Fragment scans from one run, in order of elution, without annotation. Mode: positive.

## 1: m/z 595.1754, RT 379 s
121.0620 | 51; 171.0623 | 61; 188.0534 | 62; 230.1061 | 49; 236.9921 | 59; 244.1306 | 59; 247.0920 | 47; 262.1018 | 48; 271.1556 | 47; 303.1391 | 56; 319.1571 | 54; 348.9902 | 63; 371.1760 | 57; 374.1649 | 63; 375.2166 | 48; 474.0619 | 57; 509.2637 | 100; 592.4120 | 52

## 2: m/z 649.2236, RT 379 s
133.0864 | 62; 243.9410 | 100; 277.2095 | 78; 278.8323 | 67; 320.1321 | 84; 324.2225 | 91; 326.1390 | 64; 366.8211 | 71; 372.3461 | 67; 470.5109 | 65; 473.8973 | 73; 481.2742 | 65; 567.3524 | 71; 587.5342 | 78; 597.1494 | 98; 634.7195 | 75; 646.4007 | 64; 647.4232 | 78

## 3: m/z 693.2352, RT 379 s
107.9668 | 74; 270.9721 | 79; 297.2390 | 79; 301.1429 | 72; 306.8617 | 81; 345.2376 | 91; 372.9224 | 77; 399.3169 | 64; 414.0261 | 72; 474.1226 | 89; 526.3056 | 77; 532.1891 | 96; 537.3973 | 64; 543.1171 | 79; 565.1264 | 100; 581.3995 | 66; 585.3028 | 72; 649.7903 | 66

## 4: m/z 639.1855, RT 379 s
107.9647 | 61; 143.0306 | 100; 158.9659 | 69; 185.0824 | 69; 200.1051 | 73; 216.9845 | 84; 256.2321 | 68; 270.1635 | 61; 300.8908 | 65; 301.1602 | 63; 356.9057 | 71; 375.2050 | 77; 376.2042 | 61; 563.4481 | 71; 571.5508 | 66; 577.8058 | 73; 636.2095 | 66; 636.4305 | 63

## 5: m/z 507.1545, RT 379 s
127.0400 | 54; 142.0587 | 54; 171.0620 | 49; 171.9456 | 63; 185.1121 | 47; 199.1490 | 47; 200.1023 | 58; 229.0536 | 54; 243.1378 | 58; 246.0950 | 48; 281.2270 | 56; 301.0151 | 47; 372.1547 | 64; 382.2002 | 58; 405.2368 | 55; 421.2213 | 100; 435.2482 | 52; 505.3382 | 51

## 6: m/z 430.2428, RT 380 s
136.0601 | 18; 171.1114 | 20; 178.8965 | 23; 189.1634 | 28; 197.0844 | 30; 239.0986 | 25; 265.1815 | 24; 293.1084 | 17; 301.2051 | 18; 311.2932 | 100; 312.2938 | 46; 324.3228 | 20; 325.3416 | 20; 331.8391 | 17; 354.7207 | 24; 371.1753 | 26; 383.1459 | 19; 386.1789 | 22

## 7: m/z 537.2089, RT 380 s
161.1289 | 62; 194.8084 | 87; 196.0214 | 89; 203.1348 | 68; 213.0913 | 85; 230.0127 | 96; 233.0714 | 76; 243.1194 | 74; 253.1386 | 55; 301.0879 | 77; 369.2164 | 94; 383.1618 | 68; 456.0792 | 92; 461.1170 | 57; 465.2376 | 100; 466.9004 | 74; 468.8291 | 89; 534.3497 | 59

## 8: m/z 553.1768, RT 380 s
111.0440 | 9; 127.0379 | 15; 158.8907 | 10; 185.0717 | 10; 188.0673 | 7; 213.1059 | 9; 215.0898 | 7; 223.0869 | 6; 255.1566 | 6; 266.7495 | 6; 287.1419 | 7; 335.1577 | 8; 389.1888 | 8; 407.2790 | 6; 465.2453 | 7; 524.1485 | 6; 544.0967 | 7; 551.3530 | 100

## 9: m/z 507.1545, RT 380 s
127.0424 | 26; 130.9438 | 23; 140.0025 | 25; 142.0659 | 45; 144.8957 | 31; 155.0706 | 43; 171.0642 | 38; 205.0511 | 22; 254.9913 | 24; 259.0980 | 23; 262.1149 | 24; 374.8469 | 23; 377.6922 | 24; 381.1868 | 25; 392.2535 | 39; 421.2209 | 100; 476.8267 | 32; 486.8749 | 24

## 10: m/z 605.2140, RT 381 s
118.1173 | 83; 236.0709 | 83; 325.1336 | 77; 325.1946 | 96; 328.2453 | 81; 371.1590 | 66; 379.1673 | 92; 393.9108 | 77; 437.2042 | 68; 437.2527 | 76; 442.1648 | 100; 470.3170 | 98; 487.9295 | 66; 537.3807 | 70; 539.3879 | 74; 546.9462 | 76; 547.6447 | 70; 569.5926 | 79

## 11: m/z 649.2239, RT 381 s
158.9635 | 66; 261.9249 | 98; 311.7589 | 100; 317.1622 | 77; 336.9090 | 62; 340.0507 | 71; 340.9137 | 75; 386.1753 | 79; 403.1923 | 84; 419.1896 | 70; 420.2335 | 62; 421.3072 | 62; 424.8195 | 73; 450.8070 | 88; 481.4796 | 66; 555.3895 | 62; 559.3882 | 64; 616.9652 | 64

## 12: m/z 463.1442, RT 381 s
126.0528 | 74; 155.0730 | 71; 156.0660 | 62; 187.9283 | 78; 188.0674 | 59; 189.0404 | 67; 189.9664 | 65; 227.9767 | 68; 232.8922 | 72; 251.0940 | 71; 295.1122 | 67; 337.1591 | 61; 364.2035 | 55; 371.1491 | 58; 377.1895 | 61; 383.1475 | 58; 385.2906 | 88; 401.1664 | 100

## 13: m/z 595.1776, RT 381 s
155.0606 | 54; 199.0846 | 69; 213.1033 | 54; 239.9921 | 51; 243.1256 | 54; 245.1002 | 48; 287.0107 | 64; 291.2307 | 69; 301.1435 | 55; 322.2940 | 88; 334.2001 | 69; 375.1976 | 67; 377.8353 | 100; 390.1828 | 51; 418.7578 | 49; 425.4105 | 61; 497.0901 | 82; 509.2575 | 58

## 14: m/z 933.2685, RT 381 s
162.8590 | 40; 175.0311 | 42; 203.1007 | 38; 352.9689 | 44; 371.1519 | 56; 383.2904 | 48; 383.6918 | 40; 393.8634 | 42; 413.1643 | 47; 419.1878 | 61; 420.1848 | 40; 420.2731 | 70; 488.8136 | 38; 537.3909 | 100; 538.4178 | 45; 650.0040 | 42; 773.4768 | 41; 865.8636 | 37

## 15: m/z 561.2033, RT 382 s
182.0756 | 56; 214.1179 | 100; 225.0679 | 82; 247.0231 | 56; 265.1848 | 76; 291.1354 | 86; 373.1684 | 82; 385.1861 | 84; 393.2021 | 92; 394.9935 | 62; 428.9972 | 60; 465.7610 | 90; 502.9286 | 90; 506.3488 | 86; 553.3411 | 84; 558.3055 | 64; 559.2465 | 58; 559.3782 | 62

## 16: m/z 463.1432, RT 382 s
98.9681 | 56; 105.9640 | 46; 111.0387 | 44; 112.0561 | 61; 123.0828 | 45; 139.0761 | 44; 174.0292 | 52; 186.0845 | 63; 215.0918 | 47; 231.9453 | 45; 316.9954 | 48; 324.0397 | 44; 347.7345 | 49; 365.1373 | 46; 378.1924 | 48; 385.2759 | 49; 399.1140 | 48; 419.1836 | 100

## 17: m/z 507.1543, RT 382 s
112.0477 | 93; 127.0310 | 89; 139.0784 | 83; 157.0021 | 74; 193.0704 | 74; 194.0224 | 91; 233.0530 | 80; 261.1103 | 81; 298.0150 | 70; 301.0186 | 96; 381.1828 | 81; 407.9255 | 70; 420.1433 | 70; 429.3175 | 96; 460.1725 | 100; 481.2171 | 72; 504.3221 | 70; 505.3312 | 76

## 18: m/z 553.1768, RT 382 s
186.0909 | 26; 199.1377 | 33; 202.9219 | 21; 215.1268 | 23; 229.2163 | 21; 233.0591 | 25; 256.9557 | 29; 259.0689 | 22; 302.9866 | 21; 312.0960 | 30; 372.8685 | 21; 402.1935 | 21; 427.2429 | 27; 428.7540 | 36; 465.2200 | 20; 521.8859 | 21; 529.6943 | 30; 551.3588 | 100

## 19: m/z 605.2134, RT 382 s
134.9989 | 67; 207.0909 | 41; 233.9076 | 47; 252.1261 | 52; 301.2016 | 51; 315.1882 | 100; 316.1986 | 52; 329.1363 | 49; 331.2411 | 51; 370.1028 | 53; 371.1488 | 45; 427.4527 | 62; 438.2392 | 42; 479.8559 | 53; 537.3920 | 78; 539.4451 | 44; 571.6174 | 41; 603.3958 | 48

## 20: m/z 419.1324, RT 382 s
101.0860 | 68; 143.0663 | 51; 155.0655 | 51; 156.1081 | 40; 176.9823 | 52; 185.1446 | 53; 197.0927 | 71; 199.0928 | 48; 235.0657 | 84; 250.0793 | 40; 252.0819 | 55; 293.1425 | 75; 333.1746 | 44; 335.1684 | 44; 341.2699 | 48; 347.1818 | 100; 373.6722 | 53; 384.2726 | 60

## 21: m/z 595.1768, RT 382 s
155.0729 | 98; 157.0520 | 79; 177.0087 | 79; 216.9698 | 62; 221.7510 | 58; 232.7341 | 81; 253.0529 | 89; 275.8823 | 57; 280.2998 | 98; 301.1361 | 85; 305.1661 | 68; 331.1578 | 96; 371.1603 | 60; 403.1760 | 74; 406.1387 | 75; 457.1888 | 87; 475.3064 | 68; 592.3877 | 100

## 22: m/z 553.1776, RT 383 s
155.0654 | 18; 156.0758 | 21; 167.0612 | 17; 176.1096 | 20; 287.1405 | 18; 313.1905 | 17; 332.1799 | 23; 371.1738 | 16; 386.1827 | 16; 408.9994 | 16; 419.1607 | 17; 465.2929 | 25; 473.3470 | 19; 487.9510 | 17; 508.2988 | 21; 522.2855 | 18; 529.2454 | 16; 551.3506 | 100

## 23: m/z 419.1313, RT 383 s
112.0561 | 77; 116.0605 | 68; 116.0776 | 30; 135.0729 | 82; 155.0803 | 67; 214.1208 | 56; 245.0719 | 54; 308.1355 | 61; 312.1733 | 51; 316.8678 | 58; 333.1745 | 67; 343.1476 | 61; 345.1562 | 86; 349.1834 | 49; 384.7603 | 100; 416.2888 | 60; 416.3213 | 42; 417.1420 | 40

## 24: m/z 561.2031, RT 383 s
120.9809 | 52; 145.0250 | 60; 163.0265 | 71; 217.9824 | 54; 220.9426 | 86; 247.0043 | 48; 281.2958 | 77; 282.9049 | 63; 351.2394 | 68; 360.7738 | 68; 371.1571 | 69; 393.2060 | 54; 399.1418 | 71; 420.6983 | 62; 442.8677 | 51; 504.3176 | 51; 538.6872 | 95; 559.3800 | 100

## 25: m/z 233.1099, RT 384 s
107.0443 | 26; 120.0896 | 47; 124.1560 | 20; 127.0557 | 32; 142.0776 | 39; 146.0815 | 37; 149.1014 | 34; 160.0870 | 11; 161.0962 | 33; 176.9849 | 40; 181.0565 | 32; 201.1086 | 25; 201.1425 | 27; 202.1259 | 16; 217.1640 | 100; 217.8825 | 19; 218.1646 | 33; 233.1077 | 29

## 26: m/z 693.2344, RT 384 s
151.9731 | 66; 216.9170 | 76; 277.0206 | 74; 371.1587 | 96; 399.1617 | 74; 419.3115 | 68; 484.8214 | 96; 538.4003 | 58; 540.3931 | 72; 547.5742 | 54; 593.9921 | 76; 599.6078 | 74; 604.0216 | 76; 616.3616 | 70; 657.3715 | 86; 684.1952 | 56; 685.4087 | 100; 690.5141 | 66

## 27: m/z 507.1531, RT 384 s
132.9899 | 47; 140.9388 | 41; 155.0654 | 43; 156.9447 | 53; 203.0268 | 41; 249.1014 | 57; 286.9801 | 56; 304.9436 | 36; 315.0282 | 54; 327.0957 | 37; 331.2664 | 42; 366.1580 | 36; 372.1583 | 49; 398.1166 | 35; 419.1851 | 49; 438.1391 | 48; 460.1554 | 49; 505.3312 | 100

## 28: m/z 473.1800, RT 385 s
97.9864 | 63; 168.9986 | 65; 170.9941 | 61; 172.9438 | 69; 211.1286 | 56; 215.0157 | 63; 223.9464 | 66; 228.0755 | 65; 252.8878 | 100; 256.9492 | 95; 270.9555 | 56; 286.7068 | 71; 291.1114 | 74; 306.1436 | 68; 335.1280 | 58; 398.4857 | 63; 428.8650 | 60; 433.0793 | 79

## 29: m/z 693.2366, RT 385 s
112.9595 | 97; 182.0916 | 59; 220.9336 | 56; 265.1360 | 60; 299.1600 | 54; 311.1436 | 57; 346.1846 | 100; 368.8056 | 54; 369.1573 | 56; 371.1683 | 91; 413.1515 | 52; 429.1205 | 62; 441.1727 | 65; 466.2892 | 87; 525.1277 | 54; 537.4002 | 100; 562.7863 | 67; 595.2778 | 83

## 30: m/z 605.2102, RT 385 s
173.0904 | 57; 223.0895 | 47; 241.1091 | 58; 275.1223 | 59; 329.1071 | 45; 371.0757 | 49; 371.1584 | 49; 372.1708 | 54; 409.9899 | 42; 495.4000 | 42; 513.0344 | 49; 517.4030 | 46; 537.3920 | 89; 537.6296 | 64; 538.3896 | 100; 539.1350 | 47; 543.8868 | 54; 546.6893 | 53

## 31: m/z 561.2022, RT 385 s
131.0803 | 62; 165.0120 | 83; 194.0033 | 75; 200.1021 | 81; 230.9308 | 58; 310.8699 | 58; 335.2373 | 73; 349.8753 | 65; 355.1404 | 94; 358.1435 | 83; 367.1525 | 65; 367.1792 | 79; 371.1677 | 56; 503.3210 | 62; 505.2652 | 71; 534.1418 | 73; 544.9550 | 100; 559.6556 | 60

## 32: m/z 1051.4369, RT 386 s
537.3923 | 100; 538.3966 | 50; 539.3954 | 16; 540.3957 | 6

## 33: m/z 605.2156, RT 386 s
183.1430 | 52; 217.0867 | 56; 236.7619 | 73; 336.3531 | 53; 372.1688 | 47; 373.8409 | 49; 386.4325 | 53; 413.2563 | 64; 416.3289 | 45; 493.6779 | 65; 508.4641 | 52; 514.3151 | 55; 519.2059 | 85; 537.3930 | 100; 546.1306 | 57; 565.1113 | 51; 573.2831 | 53; 603.4054 | 59

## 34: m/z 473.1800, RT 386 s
135.9995 | 85; 138.0123 | 81; 171.0304 | 100; 183.0326 | 67; 207.0734 | 63; 216.2518 | 73; 222.8842 | 56; 297.1527 | 60; 306.8333 | 87; 314.0006 | 67; 324.7776 | 83; 339.1549 | 69; 346.1769 | 62; 352.0488 | 71; 374.0449 | 90; 405.1479 | 58; 417.4138 | 81; 435.1448 | 62

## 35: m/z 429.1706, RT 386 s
154.9265 | 38; 177.0747 | 41; 216.2342 | 5; 255.1655 | 45; 304.1617 | 28; 310.2909 | 30; 311.2968 | 100; 332.3753 | 46; 371.1636 | 28; 387.3212 | 42; 426.4651 | 18

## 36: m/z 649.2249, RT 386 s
185.0360 | 56; 191.1418 | 82; 233.0861 | 68; 336.0611 | 48; 345.2407 | 56; 346.1696 | 64; 375.2391 | 67; 385.1659 | 62; 394.3405 | 58; 395.2936 | 64; 408.9787 | 73; 443.1938 | 48; 473.0942 | 76; 537.4000 | 100; 557.3081 | 85; 593.3172 | 62; 647.4019 | 59; 647.4373 | 59

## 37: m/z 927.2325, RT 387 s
166.1208 | 17; 176.1172 | 16; 307.9115 | 15; 322.8651 | 15; 330.9327 | 22; 360.1725 | 17; 387.1332 | 16; 397.1337 | 21; 413.1481 | 100; 414.1583 | 30; 415.1464 | 27; 416.1461 | 22; 469.7851 | 19; 537.3900 | 72; 538.3170 | 15; 538.3915 | 26; 923.0055 | 22; 924.0203 | 15

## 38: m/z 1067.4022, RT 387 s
197.2266 | 33; 293.1693 | 38; 313.1761 | 40; 334.2102 | 35; 371.1614 | 37; 372.1727 | 40; 380.0311 | 48; 413.1430 | 61; 434.7373 | 42; 442.8838 | 34; 492.8867 | 40; 532.0827 | 35; 543.3157 | 36; 553.3710 | 100; 554.3871 | 79; 555.4007 | 47; 571.0504 | 35; 625.7747 | 54

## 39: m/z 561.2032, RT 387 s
113.0103 | 19; 134.9965 | 14; 181.0430 | 24; 193.1947 | 16; 220.1356 | 14; 221.9613 | 15; 293.1721 | 100; 294.1782 | 28; 403.1877 | 16; 425.0815 | 16; 452.5236 | 15; 502.3169 | 15; 518.2001 | 15; 527.1273 | 16; 529.3180 | 19; 557.0540 | 15; 558.3334 | 20; 561.2105 | 15

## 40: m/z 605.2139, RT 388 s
135.9718 | 35; 170.0767 | 23; 337.1017 | 33; 338.8217 | 21; 339.1589 | 44; 342.8710 | 24; 345.2410 | 22; 362.1017 | 23; 371.1524 | 21; 467.1922 | 25; 498.0438 | 22; 521.2537 | 35; 529.3413 | 25; 537.3945 | 100; 538.3964 | 22; 565.3152 | 22; 589.4071 | 25; 603.3507 | 30

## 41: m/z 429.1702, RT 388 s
135.8419 | 12; 162.9451 | 64; 192.0649 | 39; 245.1091 | 73; 261.1359 | 14; 285.1756 | 45; 306.9294 | 7; 311.2912 | 100; 312.2927 | 36; 321.8755 | 49; 324.3261 | 59; 371.1677 | 42; 387.1844 | 51; 427.2467 | 45

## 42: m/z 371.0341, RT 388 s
107.0855 | 34; 144.1716 | 34; 156.1738 | 100; 183.0516 | 39; 186.0311 | 39; 202.1315 | 43; 229.0806 | 30; 241.1308 | 30; 254.2890 | 37; 255.2293 | 39; 256.3045 | 62; 257.3003 | 66; 265.1716 | 33; 283.2664 | 32; 293.1695 | 30; 322.1363 | 37; 368.4242 | 91; 369.4300 | 46

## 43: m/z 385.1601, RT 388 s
108.8557 | 41; 154.0879 | 88; 211.2067 | 60; 214.9574 | 60; 233.1562 | 100; 254.8288 | 9; 270.8737 | 9; 282.2323 | 40; 321.1903 | 57; 322.2470 | 59

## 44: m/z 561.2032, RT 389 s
145.0729 | 91; 202.1257 | 94; 211.0911 | 74; 213.1085 | 100; 222.1453 | 81; 233.1836 | 74; 241.0536 | 68; 242.1302 | 89; 286.9666 | 94; 294.1652 | 96; 295.9604 | 100; 346.3182 | 77; 378.2064 | 70; 404.2676 | 91; 426.3629 | 79; 433.8255 | 91; 529.7950 | 91; 559.3358 | 96

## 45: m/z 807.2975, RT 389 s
135.0081 | 6; 158.9684 | 9; 178.8458 | 6; 264.9352 | 8; 294.9820 | 6; 298.1283 | 7; 343.9149 | 8; 449.3160 | 6; 507.8008 | 6; 523.4874 | 8; 537.3921 | 100; 537.4915 | 6; 537.8283 | 6; 537.8929 | 6; 538.3932 | 34; 539.3156 | 6; 539.4000 | 16; 731.3289 | 6

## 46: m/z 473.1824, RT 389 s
116.0476 | 77; 132.0811 | 67; 135.0058 | 56; 137.0975 | 77; 175.0310 | 61; 186.1153 | 100; 218.0999 | 59; 254.1210 | 59; 301.1221 | 67; 302.8826 | 77; 369.1767 | 67; 371.7509 | 56; 373.2260 | 69; 384.8462 | 56; 388.8783 | 59; 405.1725 | 59; 407.8692 | 64; 416.0818 | 62

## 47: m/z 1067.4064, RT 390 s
236.9952 | 16; 254.0037 | 16; 313.1835 | 13; 321.9509 | 15; 371.1742 | 35; 464.9026 | 16; 523.7747 | 15; 537.3928 | 21; 539.4049 | 20; 551.4001 | 14; 552.2464 | 17; 552.4194 | 14; 553.3665 | 100; 554.3663 | 29; 555.3599 | 31; 593.0954 | 14; 834.1647 | 14; 878.2932 | 14

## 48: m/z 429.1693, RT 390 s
98.9919 | 57; 196.1328 | 44; 259.2549 | 49; 266.2782 | 42; 311.3003 | 100; 312.1770 | 73; 312.2966 | 65; 329.6963 | 35; 340.3552 | 42; 390.1866 | 52; 392.2888 | 53; 405.6817 | 58; 425.0409 | 23; 426.4536 | 48

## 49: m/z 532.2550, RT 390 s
110.9695 | 49; 117.0123 | 57; 143.0127 | 100; 199.1238 | 36; 217.1341 | 47; 234.9895 | 46; 270.1178 | 42; 284.0147 | 40; 288.7463 | 63; 293.1834 | 57; 315.7494 | 48; 321.1194 | 70; 363.2013 | 39; 385.1628 | 37; 415.7370 | 40; 487.3315 | 69; 523.3329 | 41; 529.3716 | 41

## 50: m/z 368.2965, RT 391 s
105.0665 | 59; 111.0492 | 75; 133.9488 | 85; 146.8499 | 38; 156.1753 | 54; 171.0074 | 92; 198.9721 | 95; 256.2990 | 30; 268.2630 | 56; 301.1844 | 100; 325.8839 | 57; 350.1736 | 52; 356.4096 | 8

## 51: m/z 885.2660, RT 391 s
185.1013 | 24; 252.2147 | 24; 270.9755 | 22; 365.0964 | 19; 366.1316 | 19; 371.1598 | 100; 372.1618 | 19; 372.9686 | 21; 373.1662 | 18; 373.6800 | 18; 374.1804 | 18; 376.2352 | 20; 504.2776 | 23; 520.5911 | 17; 539.3915 | 32; 543.3214 | 19; 572.8126 | 18; 781.3397 | 17

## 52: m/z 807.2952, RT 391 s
233.1139 | 16; 243.9485 | 17; 256.2162 | 22; 293.1937 | 19; 295.8750 | 19; 297.2448 | 21; 369.2075 | 18; 371.1681 | 25; 484.5368 | 15; 529.1678 | 22; 535.5601 | 25; 537.3118 | 15; 537.3907 | 100; 538.3914 | 37; 539.3966 | 16; 553.7300 | 15; 566.8785 | 15; 719.2692 | 15

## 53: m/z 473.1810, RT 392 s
100.9699 | 100; 109.1113 | 69; 116.0519 | 64; 128.1461 | 74; 139.0737 | 84; 169.1151 | 67; 172.1125 | 66; 191.1366 | 62; 208.8359 | 83; 217.0987 | 67; 221.1171 | 69; 226.8929 | 74; 306.0950 | 66; 357.2290 | 88; 366.8171 | 72; 418.2931 | 81; 431.0607 | 62; 457.3206 | 66

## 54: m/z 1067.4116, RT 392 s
214.9604 | 20; 264.8380 | 18; 297.0742 | 19; 320.6917 | 17; 357.1312 | 23; 385.1742 | 21; 389.1412 | 18; 409.1161 | 16; 444.8719 | 18; 537.4007 | 21; 543.5298 | 24; 552.7231 | 17; 553.3667 | 100; 554.3655 | 26; 560.0703 | 19; 605.0002 | 18; 704.3267 | 23; 722.9725 | 20

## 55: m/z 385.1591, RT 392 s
104.0631 | 74; 106.0603 | 43; 109.0635 | 74; 111.0114 | 79; 116.9585 | 67; 121.0334 | 88; 137.0648 | 64; 153.0529 | 100; 154.0559 | 69; 181.0538 | 85; 225.0469 | 95; 286.9497 | 28; 324.3339 | 76; 330.2601 | 60; 342.4142 | 86; 352.7068 | 53

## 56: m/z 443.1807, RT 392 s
153.0472 | 74; 165.0949 | 100; 181.1288 | 48; 183.8604 | 55; 194.1171 | 60; 217.1017 | 66; 218.9973 | 48; 232.7522 | 56; 311.3018 | 73; 357.1387 | 60; 373.1490 | 58; 401.0168 | 66; 432.7151 | 45; 441.3139 | 68

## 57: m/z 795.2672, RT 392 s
109.1009 | 65; 158.9608 | 80; 243.1377 | 96; 273.1025 | 64; 276.1136 | 71; 282.1087 | 62; 291.8659 | 82; 329.2481 | 62; 371.1624 | 100; 383.0562 | 69; 409.1403 | 65; 439.1460 | 86; 475.8054 | 64; 525.1280 | 62; 537.3940 | 65; 789.5218 | 73; 791.7996 | 64; 793.5358 | 65

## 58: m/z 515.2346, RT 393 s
104.9984 | 18; 106.9927 | 14; 115.0204 | 16; 117.0142 | 11; 142.9939 | 13; 143.0161 | 100; 144.0209 | 12; 145.0103 | 12; 162.0569 | 13; 174.0751 | 19; 175.0807 | 11; 191.0785 | 12; 194.9968 | 12; 230.1360 | 20; 231.1151 | 12; 335.7838 | 11; 342.2650 | 11; 389.2663 | 16

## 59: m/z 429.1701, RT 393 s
95.0883 | 87; 159.0283 | 68; 170.9731 | 85; 193.0617 | 51; 193.1696 | 58; 204.0969 | 77; 239.0642 | 58; 268.9115 | 100; 295.0772 | 62; 301.6848 | 85; 301.8369 | 55; 311.2986 | 79; 312.3064 | 81; 386.1820 | 58; 388.1989 | 64; 414.9775 | 51; 422.8925 | 49; 427.3491 | 62

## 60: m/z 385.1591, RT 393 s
109.0661 | 100; 111.0783 | 61; 148.1161 | 68; 153.0568 | 65; 168.9234 | 74; 214.8287 | 34; 225.1511 | 78; 226.2484 | 45; 272.1720 | 70; 291.7294 | 60; 295.2037 | 61; 303.2355 | 33; 310.0314 | 51; 344.0804 | 50; 344.3315 | 42; 346.8845 | 63; 352.8445 | 68; 383.3375 | 55

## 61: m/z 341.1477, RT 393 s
110.9735 | 41; 116.0474 | 57; 138.0099 | 100; 144.9648 | 77; 153.0715 | 98; 216.7642 | 9; 271.8093 | 9; 322.2073 | 45; 339.2354 | 46

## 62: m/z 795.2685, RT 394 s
176.0643 | 77; 183.1457 | 59; 223.1308 | 56; 278.2139 | 73; 281.1960 | 74; 339.1658 | 80; 385.1853 | 67; 450.3029 | 61; 478.1580 | 58; 525.3324 | 61; 537.3832 | 100; 539.3932 | 61; 540.3875 | 59; 593.2879 | 59; 656.3348 | 59; 739.3908 | 73; 793.3784 | 61; 793.5466 | 67

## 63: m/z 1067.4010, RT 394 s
100.1374 | 32; 193.0479 | 30; 264.9574 | 22; 295.0909 | 31; 313.1810 | 55; 499.2832 | 25; 519.7365 | 24; 537.3861 | 36; 551.4129 | 27; 553.3679 | 100; 554.3759 | 66; 554.4502 | 23; 555.3035 | 22; 555.3724 | 39; 688.0466 | 23; 695.7685 | 27; 768.4348 | 23; 829.1979 | 27

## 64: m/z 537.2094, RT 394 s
97.1273 | 57; 122.1085 | 48; 126.9546 | 49; 128.9583 | 46; 154.9140 | 48; 162.9729 | 44; 170.0739 | 42; 207.1392 | 42; 218.1525 | 42; 247.9212 | 52; 250.0568 | 50; 254.9970 | 48; 367.2169 | 60; 369.2091 | 100; 371.2171 | 41; 385.1619 | 73; 468.2548 | 44; 534.7532 | 44

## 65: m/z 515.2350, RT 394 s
102.0546 | 12; 105.0051 | 12; 115.0216 | 64; 116.0217 | 13; 117.0185 | 20; 133.0300 | 12; 143.0164 | 100; 144.0180 | 21; 173.1400 | 16; 174.1024 | 13; 230.1415 | 28; 231.1315 | 15; 322.9831 | 12; 327.2284 | 13; 342.1597 | 12; 342.2539 | 56; 398.3224 | 13; 402.2686 | 14

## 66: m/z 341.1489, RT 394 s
122.0338 | 86; 125.9698 | 94; 149.0186 | 98; 199.0531 | 69; 233.0921 | 100; 269.0911 | 69; 269.2968 | 61; 299.1838 | 69

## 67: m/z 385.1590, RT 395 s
111.0406 | 76; 121.1011 | 77; 140.9032 | 77; 144.0771 | 45; 181.0481 | 65; 182.0511 | 47; 199.0419 | 100; 259.0973 | 74; 269.1368 | 52; 309.1906 | 53; 311.0486 | 40; 380.9977 | 32

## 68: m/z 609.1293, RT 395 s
123.9386 | 46; 167.0018 | 46; 217.7646 | 44; 301.0629 | 57; 310.2102 | 47; 401.2234 | 49; 420.3711 | 44; 426.4280 | 56; 430.3826 | 53; 461.0645 | 42; 471.8622 | 56; 537.3948 | 100; 538.3729 | 54; 538.4040 | 54; 539.3795 | 46; 578.8098 | 53; 605.4280 | 69; 606.4322 | 47

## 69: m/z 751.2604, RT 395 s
155.0481 | 49; 158.9606 | 46; 264.9283 | 44; 309.2085 | 55; 336.8898 | 49; 339.1658 | 46; 341.9131 | 49; 371.1552 | 57; 410.0137 | 51; 479.3712 | 46; 534.2655 | 43; 537.3937 | 100; 568.5940 | 49; 579.3031 | 48; 631.3232 | 54; 669.3191 | 43; 669.7723 | 48; 709.3715 | 43

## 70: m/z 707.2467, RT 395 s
184.8871 | 48; 201.0716 | 48; 225.8864 | 52; 299.9313 | 51; 317.2110 | 56; 338.1732 | 58; 365.0158 | 47; 371.1720 | 55; 398.2112 | 58; 437.1724 | 47; 525.2809 | 84; 537.3880 | 100; 600.8112 | 55; 642.0248 | 47; 651.2815 | 47; 678.3914 | 48; 692.8737 | 52; 697.2761 | 52

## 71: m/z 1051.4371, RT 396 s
537.3929 | 100; 538.3961 | 42; 539.3954 | 13

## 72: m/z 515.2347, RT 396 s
104.9983 | 25; 115.0209 | 85; 116.0218 | 11; 133.0294 | 15; 135.9973 | 11; 142.9352 | 14; 142.9962 | 14; 143.0161 | 100; 144.0247 | 10; 145.0122 | 12; 161.0301 | 33; 174.0762 | 14; 206.2523 | 13; 219.0678 | 11; 342.2572 | 18; 343.2639 | 13; 350.8959 | 10; 371.1445 | 10

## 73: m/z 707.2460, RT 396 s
184.8845 | 55; 269.8753 | 58; 314.8512 | 67; 343.2320 | 80; 344.0954 | 62; 355.1477 | 70; 359.1535 | 58; 369.1763 | 100; 389.1644 | 63; 403.1914 | 57; 443.2191 | 68; 473.9962 | 78; 493.7444 | 57; 537.3783 | 77; 539.3911 | 60; 608.0533 | 87; 622.0067 | 72; 705.4515 | 65

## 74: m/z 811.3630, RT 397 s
156.9471 | 7; 243.9419 | 8; 263.9575 | 8; 269.9571 | 7; 280.1362 | 9; 297.0945 | 10; 297.2394 | 13; 298.2360 | 15; 298.2558 | 8; 301.1397 | 9; 385.1700 | 7; 440.4413 | 9; 474.8763 | 8; 497.4130 | 11; 537.3953 | 100; 538.3925 | 59; 539.3987 | 11; 809.5352 | 7

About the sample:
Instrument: maXis
Method: Bruker maXis qTOF, positive ESI, C18 reversed phase LC-MS/MS
Material: natural product library compound MLS001158468
Run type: standard
Title: NIH Natural Products Library
